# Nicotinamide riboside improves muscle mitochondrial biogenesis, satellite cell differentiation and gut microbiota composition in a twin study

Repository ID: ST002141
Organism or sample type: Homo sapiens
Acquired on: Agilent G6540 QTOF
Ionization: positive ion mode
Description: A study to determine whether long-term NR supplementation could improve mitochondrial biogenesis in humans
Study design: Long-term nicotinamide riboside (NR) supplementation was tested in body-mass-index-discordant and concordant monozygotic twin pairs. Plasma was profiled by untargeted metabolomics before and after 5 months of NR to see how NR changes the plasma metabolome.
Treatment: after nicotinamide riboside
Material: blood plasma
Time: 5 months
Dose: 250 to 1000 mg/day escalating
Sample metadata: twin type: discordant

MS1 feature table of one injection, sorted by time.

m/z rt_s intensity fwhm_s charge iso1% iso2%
308.295 278 9.6e2 15 - - -
702.538 278 6.4e2 14 - - -
435.321 278 5.1e2 15 - - -
210.162 278 5.0e2 4 - - -
150.113 278 4.8e2 5 - - -
181.171 278 3.9e2 6 - - -
111.092 278 3.8e2 10 - - -
707.490 279 7.0e2 10 - - -
430.161 279 6.7e2 7 - - -
122.054 279 7.1e2 6 - - -
180.049 279 6.4e2 10 - - -
242.222 279 4.3e2 9 - - -
105.954 280 1.1e3 10 - - -
241.156 280 1.1e3 5 - - -
80.948 280 1.1e3 3 - - -
453.394 280 4.9e2 5 - - -
290.284 281 4.0e2 4 - - -
173.079 281 1.4e3 3 - - -
65.019 282 9.7e2 11 - - -
443.332 282 1.2e3 9 - - -
1416.726 282 1.1e3 8 - - -
1179.774 282 9.6e2 9 1 39 -
1145.278 282 6.4e2 9 - - -
941.315 282 4.9e2 8 2 57 -
160.036 282 4.6e2 7 - - -
531.383 283 7.6e2 4 - - -
736.854 283 7.0e2 5 - - -
1044.801 283 4.1e2 9 - - -
304.101 284 1.8e3 4 - - -
487.359 284 8.3e2 7 - - -
473.345 284 4.4e2 9 - - -
940.815 285 1.1e3 9 1 26 -
1383.232 285 8.5e2 5 - - -
457.346 285 8.3e2 10 - - -
804.840 285 7.5e2 7 - - -
1315.243 285 6.8e2 9 - - -
1111.286 285 6.4e2 10 - - -
501.374 285 5.7e2 6 - - -
65.606 285 4.5e2 7 - - -
873.324 285 3.9e2 6 - - -
1518.707 285 2.2e3 11 - - -
839.836 285 1.0e3 15 1 51 -
1451.722 285 7.7e2 9 - - -
1179.267 285 5.4e2 6 - - -
1009.306 285 4.4e2 9 2 74 -
317.193 285 4.2e2 13 - - -
1144.775 286 1.4e3 9 - - -
355.282 286 9.0e2 12 - - -
385.291 286 8.1e2 3 - - -
457.351 286 6.2e2 5 - - -
444.336 286 5.1e2 7 - - -
1077.290 286 4.9e2 8 - - -
341.264 286 4.9e2 10 - - -
1213.268 286 4.8e2 11 2 76 -
1586.693 287 2.1e3 10 1 32 -
399.306 287 1.5e3 9 - - -
1552.697 287 9.7e2 9 - - -
872.827 287 9.5e2 10 - - -
1484.710 287 9.2e2 10 - - -
413.320 287 6.3e2 7 - - -
1553.201 287 6.1e2 6 - - -
1417.221 287 5.8e2 8 - - -
1281.252 287 5.6e2 9 - - -
1349.235 287 5.5e2 6 - - -
1348.737 287 1.3e3 6 - - -
1212.763 287 1.3e3 9 1 27 -
1280.752 287 1.2e3 9 1 31 -
1008.803 287 1.2e3 9 - - -
703.862 287 1.2e3 7 - - -
1451.224 287 6.2e2 9 - - -
261.129 287 5.8e2 7 - - -
975.312 287 5.7e2 7 - - -
1485.212 287 5.5e2 9 - - -
1519.205 287 5.3e2 10 2 141 -
1383.225 287 4.6e2 4 2 201 -
245.137 287 3.8e2 10 - - -
140.068 288 2.2e3 11 - - -
1076.789 288 1.4e3 9 - - -
356.287 288 4.7e2 4 - - -
1587.193 288 4.4e2 8 2 155 -
173.079 288 2.0e3 20 - - -
217.105 288 1.2e3 13 - - -
143.117 288 8.1e2 20 - - -
369.296 288 7.3e2 9 - - -
1043.303 288 5.2e2 3 2 176 -
450.317 288 4.4e2 17 - - -
1424.725 288 4.3e2 4 - - -
907.327 288 4.0e2 9 - - -
288.291 289 9.9e2 9 - - -
513.417 289 6.2e2 5 - - -
704.864 289 4.9e2 10 - - -
103.955 290 1.4e3 15 - - -
483.405 290 5.2e2 6 - - -
413.326 290 4.9e2 7 - - -
363.931 290 4.9e2 12 - - -
772.851 290 4.6e2 12 - - -
1372.707 290 4.3e2 8 - - -
1492.706 290 4.1e2 2 - - -
360.323 290 7.3e2 16 - - -
364.343 290 6.5e2 8 - - -
243.289 290 5.9e2 5 - - -
1440.684 290 5.2e2 5 - - -
227.174 290 4.8e2 4 - - -
1084.780 290 4.0e2 6 - - -
202.179 290 3.9e2 4 - - -
624.846 291 8.8e2 12 - - -
203.062 291 6.6e2 4 - - -
1100.758 291 6.2e2 9 - - -
948.811 291 5.8e2 8 - - -
1304.724 291 5.7e2 5 - - -
1152.773 291 5.4e2 5 - - -
208.133 291 5.4e2 6 - - -
359.122 291 4.9e2 13 - - -
1220.759 291 4.2e2 3 - - -
1173.764 291 3.7e2 3 - - -
608.877 292 1.6e3 11 - - -
255.099 292 1.2e3 2 - - -
828.811 292 1.2e3 4 - - -
964.785 292 1.0e3 4 - - -
896.795 292 1.0e3 4 - - -
109.076 292 6.2e2 2 - - -
1168.746 292 5.5e2 9 - - -
744.851 292 5.3e2 10 - - -
880.830 292 5.0e2 6 - - -
322.287 292 4.4e2 6 - - -
1508.677 292 3.9e2 5 - - -
644.495 292 3.9e2 13 - - -
413.266 292 1.1e3 16 - - -
1032.775 292 5.9e2 8 - - -
499.908 292 4.1e2 5 - - -
1016.804 292 3.9e2 10 - - -
139.123 293 1.5e3 5 - - -
138.055 293 7.0e2 15 - - -
157.169 293 4.8e2 9 - - -
558.857 293 4.6e2 12 - - -
615.485 293 4.5e2 5 - - -
194.022 293 2.0e3 3 - - -
133.032 293 1.5e3 2 - - -
160.097 293 1.3e3 3 - - -
329.997 293 1.1e3 3 - - -
533.959 293 9.3e2 2 - - -
601.947 293 8.7e2 2 - - -
397.984 293 8.6e2 2 - - -
465.973 293 6.4e2 2 - - -
104.052 293 5.8e2 2 - - -
341.267 293 5.3e2 5 - - -
422.882 293 4.8e2 10 - - -
266.222 293 4.1e2 5 - - -
141.068 293 4.0e2 8 - - -
762.823 294 5.0e2 6 - - -
587.546 294 4.2e2 12 - - -
241.155 295 1.8e3 25 - - -
144.103 295 1.4e3 4 - - -
212.144 295 8.6e2 14 - - -
584.473 295 6.5e2 30 - - -
122.054 295 5.2e2 20 - - -
830.810 295 4.9e2 9 - - -
453.398 295 4.2e2 15 - - -
409.370 295 3.9e2 9 - - -
760.822 295 9.1e2 11 - - -
1236.727 295 4.3e2 6 - - -
702.537 295 3.8e2 11 - - -
488.872 296 1.3e3 11 - - -
377.325 296 7.5e2 11 - - -
114.054 296 6.9e2 9 - - -
316.320 296 5.8e2 12 - - -
125.032 296 5.3e2 11 - - -
256.174 296 4.8e2 10 - - -
626.843 296 4.3e2 9 - - -
265.117 296 3.8e2 18 - - -
692.835 296 1.0e3 11 - - -
707.492 296 6.2e2 6 1 57 -
694.831 296 4.1e2 10 - - -
750.793 296 3.9e2 5 - - -
526.431 297 2.0e3 139 - - -
420.884 297 1.3e3 11 - - -
352.897 297 1.1e3 11 - - -
556.860 297 1.1e3 12 - - -
226.160 297 7.7e2 9 - - -
251.184 297 6.7e2 11 - - -
336.315 297 5.7e2 3 - - -
199.130 297 4.8e2 5 - - -
414.271 297 4.4e2 14 - - -
540.889 298 7.7e2 12 - - -
237.168 298 7.6e2 10 - - -
284.911 298 6.1e2 9 - - -
537.534 298 6.1e2 13 - - -
136.111 298 4.5e2 7 - - -
273.167 298 4.5e2 21 - - -
105.953 298 9.8e2 12 - - -
284.297 298 9.4e2 9 - - -
559.516 298 6.0e2 21 - - -
435.318 298 5.6e2 9 - - -
682.804 298 4.4e2 6 - - -
685.435 299 6.0e2 15 - - -
686.436 299 5.4e2 10 - - -
354.896 299 4.8e2 12 - - -
272.236 299 4.6e2 4 - - -
676.862 299 4.5e2 10 - - -
210.160 299 3.9e2 10 - - -
